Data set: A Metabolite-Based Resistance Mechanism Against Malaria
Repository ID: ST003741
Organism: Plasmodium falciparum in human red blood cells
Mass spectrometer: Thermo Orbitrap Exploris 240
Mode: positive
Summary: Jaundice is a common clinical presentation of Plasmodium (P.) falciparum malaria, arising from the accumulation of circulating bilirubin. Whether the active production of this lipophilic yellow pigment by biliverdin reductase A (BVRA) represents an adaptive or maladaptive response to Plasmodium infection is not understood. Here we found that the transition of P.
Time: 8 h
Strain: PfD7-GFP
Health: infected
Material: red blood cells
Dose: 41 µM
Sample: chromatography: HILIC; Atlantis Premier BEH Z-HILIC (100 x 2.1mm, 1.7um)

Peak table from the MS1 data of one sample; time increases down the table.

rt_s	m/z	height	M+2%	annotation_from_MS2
1	74.0963	8.2e6	-
3	74.0963	7.7e6	-
23	60.0443	6.7e5	-
25	74.0963	2.5e6	-
30	74.0963	2.3e6	-
39	74.0962	2.3e6	-
42	74.0963	2.7e6	-
43	708.5101	1.7e6	12
43	647.4574	1.4e6	9
45	350.3258	9.2e6	2
45	394.3520	3.3e6	2	C21H48NO5+
45	333.2994	2.9e6	-
45	378.3571	2.2e6	2
45	380.3364	1.1e6	-
45	319.2837	6.5e5	-
46	336.3102	1.7e6	-
46	60.0442	8.2e5	-
46	308.2790	7.7e5	-
47	294.2269	2.4e6	-
47	277.2004	1.6e6	-	C14H29O5+
47	329.1490	1.4e6	-
47	171.1376	1.3e6	-	C10H19O2+
47	500.3785	8.9e5	-
48	442.3366	1.7e6	-
48	322.2582	1.1e6	-
49	361.1752	3.9e6	2
49	384.2949	1.9e6	-
50	166.0859	2.4e6	-	C9H12NO2+
50	228.1954	2.2e6	-	C13H26NO2+
50	665.2442	6.4e5	-
51	309.2267	3.1e6	-	C15H33O6+
51	212.0914	1.7e6	-
51	326.2532	1.1e6	-
52	251.1849	4.1e6	-
52	256.1176	1.9e6	-	C12H18NO5+
52	196.0965	8.3e5	-	C10H14NO3+
52	331.1647	6.7e5	-
53	426.3571	6.3e6	4	C25H48NO4+
53	315.1334	6.3e6	1	C17H19N2O4+
53	428.3726	5.7e6	4
53	333.1439	3.5e6	-	C17H21N2O5+
53	414.3571	1.1e6	-	CAR 17:0, C24H47NO4 [M+H]+
53	317.1126	9.7e5	-
54	400.3414	6.0e6	3	C23H46NO4+
54	301.1178	1.5e6	-	C16H17N2O4+
54	424.3415	1.0e6	-	C25H46NO4+
54	237.1693	6.6e5	-	C11H25O5+
55	347.1595	3.3e6	-	C18H23N2O5+
55	615.1786	2.1e6	7
55	226.1071	1.1e6	-
55	633.2544	9.9e5	-
55	270.1907	8.0e5	-
55	314.2169	7.6e5	-
56	172.2057	3.5e6	-	C11H26N+
56	244.2631	1.6e6	-	C15H34NO+
56	361.1388	1.5e6	-	C18H21N2O6+
56	198.0757	7.5e5	-
56	520.3313	7.5e5	-
56	564.3578	6.4e5	-	C24H50O13 [M+NH4]+
57	130.1588	3.1e7	-
57	300.2011	2.2e7	2	C12H26O7 [M+NH4]+
57	195.1223	1.9e7	-
57	256.1751	1.2e7	-
57	283.1747	6.7e6	-
57	496.3389	5.3e6	-	LPC 16:0, C24H50NO7P [M+H]+
57	529.3984	3.6e6	-
57	240.1519	3.2e6	-
57	344.2273	3.1e6	-	C14H30O8 [M+NH4]+
57	524.3702	3.0e6	-	LPC 18:0, C26H54NO7P [M+H]+
57	466.3284	2.4e6	-	C23H49NO6P+
57	319.1283	2.0e6	58	C16H19N2O5+
57	277.1043	2.0e6	-
57	261.1304	1.9e6	-
57	480.3440	1.7e6	-	C24H51NO6P+
57	114.0911	1.5e6	-
57	388.2535	1.3e6	-
57	305.1566	1.3e6	-
57	212.1489	1.2e6	-
57	144.1744	1.1e6	-
57	432.2796	1.1e6	-	C18H42NO10+
57	476.3057	8.9e5	-
57	522.3545	8.5e5	-
57	302.1018	6.9e5	-
57	157.1696	6.8e5	-
57	186.2213	6.7e5	-
57	245.1856	6.6e5	-
58	111.0914	1.1e6	-	C6H11N2+
58	184.9852	1.0e6	-
60	130.1587	1.1e7	-
60	841.3330	1.1e6	-
60	797.0525	1.1e6	-
60	841.2217	1.0e6	-
60	797.0002	1.0e6	-
60	841.2772	9.9e5	-
60	797.1581	9.6e5	-
60	841.3885	8.8e5	-
60	797.1056	7.9e5	-
60	797.2114	7.8e5	-
60	797.2637	7.6e5	-
60	890.7046	7.1e5	-
